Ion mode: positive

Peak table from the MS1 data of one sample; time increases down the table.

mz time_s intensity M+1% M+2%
593.581 949 2.8e1 - -
676.666 949 2.5e1 - -
581.581 949 2.4e1 - -
632.619 949 3.4e1 - -
537.527 949 2.7e1 - -
692.713 949 2.4e1 - -
636.654 950 4.2e1 - -
588.557 950 4.0e1 - -
630.613 950 3.8e1 - -
546.501 950 2.9e1 - -
668.650 950 2.9e1 - -
614.580 950 2.4e1 - -
927.241 950 2.1e1 - -
572.521 950 1.6e1 - -
114.020 950 1.4e1 - -
217.104 950 9.1e0 - -
100.964 950 8.0e0 - -
485.495 950 7.1e0 - -
638.665 950 4.4e1 - -
674.666 950 2.8e1 - -
635.635 950 2.5e1 - -
927.258 950 1.8e1 - -
149.023 950 1.0e1 - -
577.554 951 3.1e1 - -
541.550 951 2.4e1 - -
647.638 951 2.1e1 - -
570.608 951 2.0e1 - -
182.191 951 1.3e1 - -
508.497 951 3.4e1 - -
145.963 951 2.1e1 - -
679.692 951 1.8e1 - -
105.958 951 1.0e1 - -
534.505 952 3.3e1 - -
644.621 952 3.2e1 - -
563.531 952 2.5e1 - -
482.481 952 2.4e1 - -
284.915 952 2.0e1 - -
599.515 952 1.4e1 - -
494.813 952 9.1e0 - -
365.116 952 7.1e0 - -
672.667 952 2.5e1 - -
626.696 952 1.2e1 - -
223.998 953 3.2e1 - -
681.730 953 1.0e1 - -
167.990 953 7.1e0 - -
540.553 953 4.0e1 - -
616.588 953 3.2e1 - -
619.607 953 3.1e1 - -
658.617 953 2.9e1 - -
339.361 953 2.3e1 - -
145.957 953 2.2e1 - -
519.473 953 2.0e1 - -
486.512 953 1.2e1 - -
468.453 953 1.1e1 - -
472.493 953 1.1e1 - -
636.648 954 4.3e1 - -
510.510 954 4.1e1 - -
591.563 954 3.1e1 - -
586.531 954 2.9e1 - -
548.537 954 4.2e1 - -
605.577 954 2.8e1 - -
182.201 954 1.9e1 - -
702.709 954 1.7e1 - -
456.460 954 1.2e1 - -
407.337 954 9.9e0 - -
688.682 955 2.6e1 - -
523.508 955 2.5e1 - -
615.584 955 1.9e1 - -
494.486 955 1.8e1 - -
744.769 955 9.0e0 - -
841.546 955 6.1e0 - -
603.568 955 3.0e1 - -
492.467 955 1.3e1 - -
481.463 955 1.1e1 - -
483.494 955 8.1e0 - -
725.722 955 7.1e0 - -
644.609 956 3.1e1 - -
635.625 956 3.0e1 - -
537.526 956 2.4e1 - -
556.598 956 1.8e1 - -
698.670 956 1.4e1 - -
406.340 956 3.4e1 - -
617.580 956 2.3e1 - -
668.624 956 1.9e1 - -
593.593 957 4.0e1 - -
548.527 957 3.4e1 - -
588.569 957 3.1e1 - -
563.547 957 2.4e1 - -
701.678 957 1.9e1 - -
480.455 957 1.6e1 - -
533.490 957 1.1e1 - -
124.095 957 1.1e1 - -
662.654 957 3.5e1 - -
510.500 957 3.5e1 - -
601.562 957 2.3e1 - -
645.615 957 2.0e1 - -
625.654 957 1.7e1 - -
414.271 957 5.9e0 - -
660.643 958 3.8e1 - -
523.516 958 1.8e1 - -
391.304 958 1.3e1 - -
393.297 958 6.1e0 - -
660.657 958 3.8e1 - -
664.680 958 3.3e1 - -
284.920 958 2.1e1 - -
706.736 958 1.8e1 - -
561.520 958 1.8e1 - -
136.027 958 1.5e1 - -
470.482 958 1.3e1 - -
654.658 959 2.4e1 - -
142.994 959 2.2e1 - -
639.675 959 2.1e1 - -
655.579 959 1.6e1 - -
102.096 959 1.2e1 - -
676.680 959 3.8e1 - -
140.997 959 3.3e1 - -
551.544 959 2.9e1 - -
102.130 959 2.9e1 - -
670.627 959 2.6e1 - -
525.529 959 2.0e1 - -
228.210 959 1.4e1 - -
165.996 959 1.4e1 - -
501.395 959 6.1e0 - -
621.616 960 3.1e1 - -
687.665 960 1.8e1 - -
738.707 960 1.2e1 - -
562.542 960 4.2e1 - -
591.571 960 3.7e1 - -
715.200 960 2.0e1 - -
468.468 960 1.3e1 - -
115.966 960 9.7e0 - -
649.638 961 3.1e1 - -
103.960 961 2.3e1 - -
157.091 961 1.2e1 - -
170.102 961 9.6e0 - -
605.581 961 3.0e1 - -
633.624 961 2.9e1 - -
658.637 961 2.6e1 - -
680.712 961 2.1e1 - -
655.619 961 1.8e1 - -
927.241 961 1.7e1 - -
658.626 962 3.7e1 - -
615.555 962 2.8e1 - -
136.029 962 1.9e1 - -
599.552 962 1.8e1 - -
487.368 962 1.3e1 - -
499.511 962 1.1e1 - -
522.511 962 3.8e1 - -
674.669 962 3.5e1 - -
653.582 962 1.5e1 - -
519.491 962 1.1e1 - -
754.718 962 1.1e1 - -
507.487 962 9.9e0 - -
635.640 963 2.9e1 - -
182.193 963 2.1e1 - -
663.660 963 2.0e1 - -
671.632 963 1.7e1 - -
102.077 963 1.2e1 - -
696.736 963 1.0e1 - -
336.337 963 5.1e0 - -
672.641 963 2.4e1 - -
587.532 963 2.0e1 - -
145.963 963 1.6e1 - -
705.713 963 1.4e1 - -
733.757 963 1.1e1 - -
399.324 963 1.0e1 - -
662.672 964 4.3e1 - -
548.516 964 3.7e1 - -
649.646 964 2.8e1 - -
586.548 964 2.8e1 - -
598.535 964 2.1e1 - -
186.993 964 2.0e1 - -
703.678 964 1.9e1 - -
243.893 964 3.6e1 - -
704.699 964 2.5e1 - -
171.155 964 7.3e0 - -
114.022 964 6.1e0 - -
593.585 965 4.2e1 - -
588.553 965 3.9e1 - -
567.568 965 3.2e1 - -
542.575 965 2.4e1 - -
673.650 965 1.5e1 - -
557.483 965 1.2e1 - -
639.548 965 7.1e0 - -
752.690 965 6.1e0 - -
691.696 966 1.7e1 - -
413.282 966 1.7e1 - -
626.669 966 1.5e1 - -
454.435 966 6.1e0 - -
284.920 966 2.1e1 - -
556.593 966 1.6e1 - -
100.018 966 1.4e1 - -
602.571 967 4.2e1 - -
619.602 967 3.5e1 - -
652.678 967 3.4e1 - -
223.991 967 2.1e1 - -
526.532 967 3.6e1 - -
500.512 967 1.2e1 - -
632.611 968 4.3e1 - -
512.532 968 3.6e1 - -
